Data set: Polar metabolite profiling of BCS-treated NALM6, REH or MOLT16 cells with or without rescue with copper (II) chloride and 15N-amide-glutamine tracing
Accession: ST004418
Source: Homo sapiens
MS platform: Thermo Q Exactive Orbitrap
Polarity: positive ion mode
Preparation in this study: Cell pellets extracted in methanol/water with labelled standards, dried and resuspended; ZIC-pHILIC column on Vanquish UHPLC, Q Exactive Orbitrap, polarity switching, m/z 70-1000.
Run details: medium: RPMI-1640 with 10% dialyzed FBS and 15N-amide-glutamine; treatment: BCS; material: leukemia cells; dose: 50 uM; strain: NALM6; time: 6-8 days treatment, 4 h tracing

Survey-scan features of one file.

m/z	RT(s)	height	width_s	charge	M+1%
137.082	13	3.7e5	6	-	-
126.103	13	3.7e5	6	-	-
163.098	13	2.1e5	6	-	-
153.114	13	1.9e5	9	-	-
87.092	13	1.6e5	9	-	-
165.114	13	1.2e5	11	-	-
150.103	13	1.1e5	6	-	-
139.098	13	1.0e5	16	-	-
155.093	13	9.8e4	12	-	-
167.093	13	9.5e4	6	-	-
128.082	13	8.1e4	11	-	-
207.018	15	1.3e5	95	-	-
193.002	27	1.0e5	95	-	-
85.076	32	7.5e5	8	-	-
103.087	32	1.6e5	12	-	-
126.103	32	1.2e5	8	-	-
87.092	32	9.5e4	6	-	-
98.071	34	5.2e5	11	-	-
112.087	34	3.1e5	9	-	-
136.087	34	2.3e5	11	-	-
179.093	34	1.7e5	6	-	-
149.082	34	1.5e5	8	-	-
175.098	34	1.2e5	6	-	-
193.109	34	1.0e5	6	-	-
164.082	34	1.0e5	6	-	-
128.082	34	8.8e4	8	-	-
202.109	34	8.3e4	6	-	-
176.093	34	8.1e4	9	-	-
161.082	34	7.6e4	11	-	-
220.119	34	7.2e4	14	-	-
141.077	34	7.0e4	5	-	-
205.108	34	6.9e4	11	-	-
170.093	34	6.4e4	23	-	-
85.076	43	5.6e5	6	-	-
85.076	57	7.2e5	9	-	-
237.196	58	3.9e5	85	1	16
87.092	65	1.2e5	6	-	-
101.071	83	7.8e5	6	-	-
98.071	83	7.3e5	17	-	-
140.082	83	6.0e5	6	-	-
112.087	83	5.9e5	6	-	-
137.082	83	5.9e5	6	-	-
73.076	83	5.0e5	6	-	-
97.076	83	4.2e5	6	-	-
136.087	83	3.9e5	6	-	-
154.098	83	3.3e5	6	-	-
110.071	83	3.1e5	8	-	-
163.098	83	2.8e5	6	-	-
179.093	83	2.4e5	6	-	-
149.082	83	2.3e5	6	-	-
175.098	83	2.1e5	6	-	-
152.082	83	2.0e5	6	-	-
166.098	83	2.0e5	6	-	-
193.109	83	2.0e5	6	-	-
127.087	83	1.7e5	6	-	-
155.093	83	1.6e5	6	-	-
167.093	83	1.6e5	6	-	-
126.066	83	1.6e5	6	-	-
181.109	83	1.6e5	8	-	-
170.093	83	1.6e5	8	-	-
165.077	83	1.5e5	6	-	-
150.103	83	1.5e5	6	-	-
164.093	83	1.4e5	6	-	-
156.077	83	1.4e5	6	-	-
202.109	83	1.4e5	6	-	-
148.087	83	1.4e5	6	-	-
139.098	83	1.4e5	6	-	-
176.093	83	1.3e5	8	-	-
191.093	83	1.3e5	9	-	-
177.114	83	1.3e5	6	-	-
123.067	83	1.3e5	6	-	-
145.097	83	1.2e5	6	-	-
205.108	83	1.1e5	14	-	-
128.082	83	1.1e5	6	-	-
178.109	83	1.1e5	8	-	-
161.082	83	1.1e5	8	-	-
115.087	83	1.1e5	11	-	-
117.066	83	1.1e5	6	-	-
207.124	83	1.1e5	6	-	-
165.114	83	1.1e5	25	-	-
169.109	83	1.0e5	8	-	-
142.098	83	1.0e5	11	-	-
168.113	83	9.4e4	8	-	-
188.093	83	9.1e4	8	-	-
178.098	83	8.9e4	9	-	-
131.082	83	8.7e4	9	-	-
153.077	83	7.8e4	8	-	-
192.125	83	5.9e4	12	-	-
103.087	85	2.1e5	23	-	-
126.103	85	1.8e5	8	-	-
87.092	85	1.5e5	19	-	-
111.092	85	8.8e4	23	-	-
153.114	86	1.2e5	12	-	-
128.118	86	1.1e5	16	-	-
182.191	91	4.0e5	51	1	15
119.082	93	8.2e4	17	-	-
339.287	100	3.9e5	12	1	24
577.517	100	3.3e5	12	1	38
885.543	100	2.9e5	9	1	81
943.413	100	2.4e5	10	-	-
884.539	100	2.0e5	9	-	-
909.542	100	2.0e5	12	1	49
90.065	100	1.7e5	15	-	-
387.288	100	1.2e5	9	-	-
862.553	100	1.2e5	9	-	-
361.272	100	1.1e5	6	-	-
84.507	102	8.3e5	23	-	-
887.559	102	8.1e5	13	1	58
814.555	102	8.1e5	13	1	47
918.369	102	6.8e5	9	1	56
840.566	102	6.0e5	13	1	49
788.539	102	5.4e5	10	1	43
762.522	102	4.2e5	13	-	-
625.516	102	3.4e5	13	1	50
880.583	102	2.5e5	19	-	-
681.478	102	2.5e5	20	-	-
81.393	102	2.2e5	32	-	-
860.536	102	1.8e5	12	1	58
87.510	102	1.8e5	15	-	-
100.509	102	1.7e5	10	-	-
869.366	102	1.6e5	7	-	-
603.534	102	1.6e5	7	-	-
732.338	102	1.5e5	13	-	-
878.564	102	1.3e5	16	-	-
663.452	103	6.6e5	15	1	50
885.362	103	5.9e5	10	1	51
901.340	103	3.8e5	10	1	67
89.953	103	2.7e5	9	-	-
351.242	103	2.4e5	9	-	-
876.553	103	2.2e5	21	-	-
605.550	103	1.9e5	10	-	-
774.537	103	1.9e5	32	1	56
637.302	103	1.5e5	6	-	-
599.503	103	1.4e5	9	-	-
87.839	103	1.3e5	12	-	-
660.554	103	1.3e5	10	-	-
610.537	103	1.0e5	9	-	-
538.520	105	5.6e5	15	1	42
447.346	105	4.7e5	13	1	37
676.297	105	4.7e5	10	1	41
778.567	105	4.6e5	35	-	-
800.610	105	3.9e5	20	1	44
684.197	105	3.7e5	10	1	56
672.270	105	3.6e5	10	1	45
256.850	105	3.5e5	20	-	-
691.308	105	3.5e5	10	-	-
658.289	105	3.3e5	15	-	-
449.336	105	2.9e5	13	-	-
758.214	105	2.6e5	12	-	-
773.617	105	2.4e5	23	1	74
702.535	105	2.3e5	10	-	-
722.507	105	1.9e5	37	-	-
778.532	105	1.9e5	13	-	-
760.214	105	1.8e5	6	-	-
884.609	105	1.5e5	9	-	-
610.180	105	1.4e5	7	-	-
728.553	105	1.4e5	6	-	-
739.544	105	1.0e5	9	-	-
71.085	105	8.9e4	10	-	-
86.951	106	8.5e5	22	-	-
858.593	106	7.9e5	22	1	67
748.519	106	7.8e5	22	1	49
740.519	106	7.8e5	34	1	57
89.842	106	7.4e5	19	-	-
90.066	106	7.4e5	19	-	-
720.549	106	7.2e5	31	1	46
84.285	106	5.9e5	25	-	-
780.583	106	5.4e5	29	1	58
742.534	106	4.8e5	26	1	49
87.511	106	4.4e5	23	-	-
822.632	106	4.1e5	25	1	58
764.516	106	3.9e5	19	1	49
776.549	106	3.7e5	22	1	63
654.329	106	3.5e5	12	1	43
90.177	106	3.5e5	9	-	-
87.623	106	3.2e5	7	-	-
85.394	106	3.2e5	32	-	-
81.505	106	3.1e5	26	-	-
85.174	106	3.1e5	19	-	-
690.536	106	3.1e5	26	-	-
81.618	106	3.0e5	22	-	-
804.548	106	3.0e5	22	1	67
763.525	106	2.8e5	15	-	-
822.596	106	2.8e5	16	-	-
518.369	106	2.4e5	10	-	-
85.398	106	2.3e5	7	-	-
882.596	106	2.2e5	18	-	-
88.289	106	2.2e5	20	-	-
881.586	106	1.9e5	13	-	-
526.362	106	1.9e5	7	-	-
700.567	106	1.8e5	22	-	-
87.734	106	1.7e5	7	-	-
646.253	106	1.7e5	9	-	-
820.580	106	1.6e5	16	-	-
89.618	106	1.6e5	13	-	-
88.065	106	1.5e5	12	-	-
85.505	106	1.5e5	34	-	-
692.291	106	1.5e5	10	-	-
536.505	106	1.5e5	13	-	-
87.287	106	1.4e5	15	-	-
